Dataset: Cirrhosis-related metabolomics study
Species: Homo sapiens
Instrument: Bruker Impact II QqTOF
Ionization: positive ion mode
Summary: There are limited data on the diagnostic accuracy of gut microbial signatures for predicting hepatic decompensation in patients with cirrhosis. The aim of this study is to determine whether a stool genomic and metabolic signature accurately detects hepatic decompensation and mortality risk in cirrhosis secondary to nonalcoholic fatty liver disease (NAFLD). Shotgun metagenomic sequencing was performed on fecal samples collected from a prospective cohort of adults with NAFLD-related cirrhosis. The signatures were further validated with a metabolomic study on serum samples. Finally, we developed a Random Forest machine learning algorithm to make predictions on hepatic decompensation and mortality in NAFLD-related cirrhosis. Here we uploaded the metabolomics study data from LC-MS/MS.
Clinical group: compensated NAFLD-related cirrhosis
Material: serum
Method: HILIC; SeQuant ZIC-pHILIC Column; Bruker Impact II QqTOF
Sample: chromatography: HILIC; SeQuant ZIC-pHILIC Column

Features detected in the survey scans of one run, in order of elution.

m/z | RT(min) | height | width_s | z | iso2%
659.375 | 6.85 | 4.9e2 | 12 | - | -
381.260 | 6.85 | 4.5e2 | 17 | - | -
144.103 | 6.88 | 7.6e2 | 39 | - | -
620.890 | 6.88 | 7.0e2 | 22 | 2 | -
641.894 | 6.88 | 6.6e2 | 15 | - | -
168.069 | 6.88 | 6.4e2 | 15 | - | -
271.092 | 6.91 | 2.3e3 | 9 | - | -
163.043 | 6.91 | 1.8e3 | 9 | - | -
206.085 | 6.91 | 1.3e3 | 9 | - | -
145.033 | 6.91 | 9.3e2 | 22 | - | -
180.103 | 6.91 | 7.2e2 | 12 | - | -
811.609 | 6.91 | 7.1e2 | 12 | - | -
629.401 | 6.91 | 6.5e2 | 16 | - | -
137.081 | 6.95 | 5.9e2 | 8 | - | -
707.433 | 6.95 | 5.7e2 | 44 | - | -
811.668 | 6.95 | 5.3e2 | 32 | - | -
691.943 | 6.95 | 4.5e2 | 22 | - | -
730.590 | 7.00 | 8.1e2 | 18 | - | -
684.936 | 7.00 | 5.8e2 | 11 | - | -
641.362 | 7.00 | 5.3e2 | 18 | - | -
643.379 | 7.01 | 1.4e3 | 13 | - | -
641.372 | 7.01 | 5.2e2 | 23 | - | -
762.391 | 7.10 | 7.6e2 | 11 | - | -
119.036 | 7.12 | 8.3e2 | 10 | - | -
378.241 | 7.12 | 6.3e2 | 20 | - | -
197.079 | 7.12 | 5.1e2 | 4 | - | -
458.203 | 7.12 | 4.5e2 | 19 | - | -
159.028 | 7.13 | 1.6e3 | 13 | - | -
686.388 | 7.13 | 8.1e2 | 12 | - | -
115.051 | 7.14 | 1.9e3 | 9 | - | -
247.093 | 7.14 | 7.8e2 | 7 | - | -
78.066 | 7.14 | 6.9e2 | 8 | - | -
110.035 | 7.14 | 6.1e2 | 8 | - | -
991.679 | 7.18 | 1.6e3 | 12 | - | -
137.028 | 7.18 | 9.8e2 | 17 | - | -
493.283 | 7.21 | 9.0e2 | 12 | - | -
271.093 | 7.21 | 5.8e2 | 12 | - | -
154.018 | 7.29 | 1.7e3 | 17 | - | -
76.039 | 7.29 | 1.2e3 | 24 | - | -
181.072 | 7.34 | 2.0e3 | 12 | - | -
512.341 | 7.34 | 5.8e2 | 30 | - | -
160.134 | 7.34 | 4.6e2 | 15 | - | -
163.061 | 7.37 | 1.0e3 | 11 | - | -
380.256 | 7.42 | 1.9e3 | 77 | - | -
182.068 | 7.42 | 1.3e3 | 11 | - | -
499.348 | 7.47 | 7.8e2 | 51 | - | -
131.119 | 7.52 | 9.8e2 | 34 | - | -
780.556 | 7.52 | 6.1e2 | 22 | - | -
511.356 | 7.56 | 5.3e2 | 16 | - | -
680.479 | 7.56 | 4.7e2 | 33 | - | -
717.588 | 7.56 | 4.3e2 | 25 | - | -
777.690 | 7.61 | 8.1e2 | 25 | - | -
152.033 | 7.61 | 6.4e2 | 16 | - | -
131.017 | 7.61 | 5.7e2 | 16 | - | -
170.118 | 7.66 | 1.0e3 | 19 | - | -
777.695 | 7.66 | 8.8e2 | 41 | - | -
150.040 | 7.66 | 8.2e2 | 13 | - | -
378.240 | 7.66 | 5.8e2 | 31 | - | -
732.552 | 7.66 | 5.7e2 | 22 | - | -
102.037 | 7.66 | 5.6e2 | 19 | - | -
121.040 | 7.66 | 5.2e2 | 27 | - | -
268.101 | 7.66 | 4.3e2 | 18 | - | -
116.071 | 7.71 | 6.9e2 | 41 | - | -
495.326 | 7.71 | 6.7e2 | 21 | - | -
147.066 | 7.71 | 5.6e2 | 22 | - | -
168.069 | 7.71 | 5.5e2 | 19 | - | -
224.129 | 7.74 | 1.9e3 | 13 | - | -
559.152 | 7.74 | 1.6e3 | 10 | - | -
808.588 | 7.74 | 9.9e2 | 54 | - | -
761.377 | 7.74 | 8.5e2 | 18 | - | -
149.047 | 7.74 | 8.4e2 | 18 | - | -
730.592 | 7.74 | 7.9e2 | 46 | - | -
673.527 | 7.74 | 7.2e2 | 34 | - | -
732.609 | 7.74 | 6.0e2 | 29 | - | -
72.081 | 7.74 | 4.5e2 | 20 | - | -
812.620 | 7.74 | 4.3e2 | 18 | - | -
112.040 | 7.78 | 2.1e3 | 15 | - | -
761.384 | 7.78 | 7.4e2 | 19 | - | -
282.101 | 7.83 | 1.2e3 | 80 | - | -
153.023 | 7.83 | 7.1e2 | 28 | - | -
413.143 | 7.89 | 1.0e3 | 9 | - | -
382.271 | 7.89 | 5.0e2 | 50 | - | -
183.102 | 7.89 | 4.3e2 | 15 | - | -
202.155 | 7.93 | 2.0e3 | 18 | - | -
105.055 | 7.93 | 1.0e3 | 10 | - | -
144.046 | 7.93 | 6.7e2 | 12 | - | -
123.066 | 7.97 | 1.9e3 | 11 | - | -
430.291 | 7.97 | 9.1e2 | 7 | - | -
639.433 | 7.97 | 4.9e2 | 10 | - | -
166.085 | 7.98 | 1.9e3 | 18 | - | -
168.088 | 7.98 | 1.1e3 | 12 | - | -
144.088 | 8.02 | 1.9e3 | 16 | - | -
886.388 | 8.02 | 8.5e2 | 13 | - | -
311.200 | 8.02 | 6.1e2 | 40 | - | -
187.072 | 8.08 | 1.5e3 | 13 | - | -
140.069 | 8.13 | 1.6e3 | 16 | - | -
465.235 | 8.13 | 1.5e3 | 19 | - | -
106.050 | 8.13 | 6.5e2 | 9 | - | -
459.252 | 8.13 | 3.8e2 | 16 | - | -
129.055 | 8.18 | 2.4e3 | 10 | - | -
165.076 | 8.18 | 2.2e3 | 13 | - | -
176.140 | 8.18 | 2.2e3 | 10 | - | -
204.087 | 8.18 | 2.1e3 | 13 | - | -
224.114 | 8.18 | 8.8e2 | 7 | - | -
222.097 | 8.18 | 5.1e2 | 10 | - | -
186.076 | 8.20 | 5.5e2 | 13 | - | -
202.119 | 8.20 | 5.2e2 | 13 | - | -
179.045 | 8.24 | 7.3e2 | 9 | - | -
155.045 | 8.25 | 1.3e3 | 13 | - | -
163.061 | 8.35 | 9.2e2 | 32 | - | -
921.437 | 8.39 | 5.3e2 | 12 | - | -
162.115 | 8.39 | 5.0e2 | 11 | - | -
315.233 | 8.44 | 5.7e2 | 17 | - | -
162.059 | 8.45 | 5.7e2 | 12 | - | -
785.654 | 8.45 | 4.5e2 | 8 | - | -
690.561 | 8.45 | 4.4e2 | 10 | - | -
197.129 | 8.50 | 6.7e2 | 18 | - | -
145.032 | 8.52 | 6.8e2 | 19 | - | -
295.128 | 8.56 | 9.0e2 | 9 | - | -
105.030 | 8.56 | 8.6e2 | 23 | - | -
228.196 | 8.56 | 8.0e2 | 20 | - | -
807.568 | 8.56 | 4.7e2 | 12 | - | -
261.144 | 8.56 | 2.1e3 | 12 | - | -
290.088 | 8.58 | 7.0e2 | 13 | - | -
114.128 | 8.60 | 1.2e3 | 28 | - | -
394.196 | 8.60 | 5.4e2 | 9 | - | -
112.113 | 8.60 | 5.2e2 | 26 | - | -
158.119 | 8.64 | 9.7e2 | 31 | - | -
762.589 | 8.64 | 6.7e2 | 11 | - | -
204.104 | 8.64 | 6.1e2 | 10 | - | -
153.060 | 8.65 | 7.3e2 | 5 | - | -
513.731 | 8.65 | 7.0e2 | 13 | - | -
865.414 | 8.67 | 4.1e2 | 11 | - | -
153.077 | 8.72 | 2.2e3 | 11 | - | -
651.299 | 8.72 | 1.8e3 | 15 | 1 | -
102.091 | 8.72 | 1.1e3 | 16 | - | -
190.089 | 8.72 | 1.0e3 | 11 | - | -
135.066 | 8.72 | 8.7e2 | 11 | - | -
134.028 | 8.73 | 1.9e3 | 19 | - | -
160.134 | 8.73 | 1.7e3 | 22 | - | -
102.055 | 8.73 | 7.9e2 | 13 | - | -
247.129 | 8.73 | 7.2e2 | 8 | - | -
117.055 | 8.73 | 5.5e2 | 8 | - | -
811.604 | 8.73 | 5.3e2 | 18 | - | -
88.039 | 8.78 | 8.8e2 | 13 | - | -
110.072 | 8.82 | 7.0e2 | 14 | - | -
131.119 | 8.83 | 9.1e2 | 19 | - | -
813.683 | 8.86 | 4.5e2 | 11 | - | -
864.368 | 8.96 | 2.3e3 | 12 | - | -
107.050 | 8.96 | 1.7e3 | 15 | - | -
790.338 | 8.96 | 1.3e3 | 17 | - | -
423.185 | 8.96 | 7.0e2 | 24 | - | -
179.006 | 8.96 | 5.6e2 | 12 | - | -
100.112 | 9.01 | 7.7e2 | 17 | - | -
174.114 | 9.06 | 1.2e3 | 20 | - | -
757.824 | 9.11 | 9.8e2 | 12 | - | -
767.307 | 9.11 | 5.9e2 | 27 | - | -
715.811 | 9.16 | 1.7e3 | 18 | 2 | -
221.092 | 9.16 | 9.7e2 | 35 | - | -
461.221 | 9.16 | 5.8e2 | 17 | - | -
534.255 | 9.20 | 1.3e3 | 12 | - | -
839.857 | 9.25 | 2.2e3 | 24 | - | -
729.590 | 9.25 | 1.8e3 | 30 | 1 | -
554.253 | 9.25 | 1.8e3 | 15 | 2 | -
181.072 | 9.25 | 7.8e2 | 21 | - | -
780.550 | 9.25 | 4.1e2 | 21 | - | -
808.582 | 9.30 | 2.0e3 | 33 | 1 | -
502.231 | 9.30 | 1.5e3 | 12 | - | -
84.081 | 9.30 | 1.1e3 | 15 | - | -
757.617 | 9.30 | 7.5e2 | 18 | - | -
128.071 | 9.30 | 7.2e2 | 15 | - | -
717.586 | 9.30 | 5.0e2 | 18 | - | -
597.769 | 9.35 | 2.3e3 | 18 | 2 | -
806.569 | 9.35 | 2.2e3 | 36 | 1 | -
205.068 | 9.35 | 1.6e3 | 12 | - | -
69.033 | 9.35 | 1.6e3 | 18 | - | -
99.044 | 9.35 | 1.2e3 | 42 | - | -
229.119 | 9.35 | 1.2e3 | 18 | - | -
756.554 | 9.35 | 1.1e3 | 40 | 1 | -
813.679 | 9.35 | 1.1e3 | 39 | 1 | -
734.565 | 9.35 | 7.6e2 | 32 | - | -
228.196 | 9.35 | 6.2e2 | 24 | - | -
144.066 | 9.40 | 2.0e3 | 9 | - | -
731.603 | 9.40 | 1.7e3 | 21 | 1 | -
812.613 | 9.40 | 1.4e3 | 36 | 1 | -
811.665 | 9.40 | 1.4e3 | 30 | 1 | -
111.044 | 9.40 | 1.2e3 | 12 | - | -
785.652 | 9.40 | 1.2e3 | 36 | - | -
772.584 | 9.40 | 7.7e2 | 15 | - | -
215.139 | 9.40 | 7.5e2 | 18 | - | -
732.554 | 9.40 | 7.2e2 | 40 | - | -
794.605 | 9.40 | 5.4e2 | 21 | - | -
87.045 | 9.40 | 5.3e2 | 18 | - | -
780.558 | 9.40 | 4.6e2 | 21 | - | -
799.674 | 9.40 | 4.0e2 | 18 | - | -
424.342 | 9.45 | 1.5e3 | 35 | - | -
146.081 | 9.45 | 1.4e3 | 9 | - | -
154.054 | 9.45 | 1.1e3 | 9 | - | -
690.565 | 9.45 | 7.2e2 | 38 | - | -
400.344 | 9.50 | 2.4e3 | 12 | - | -
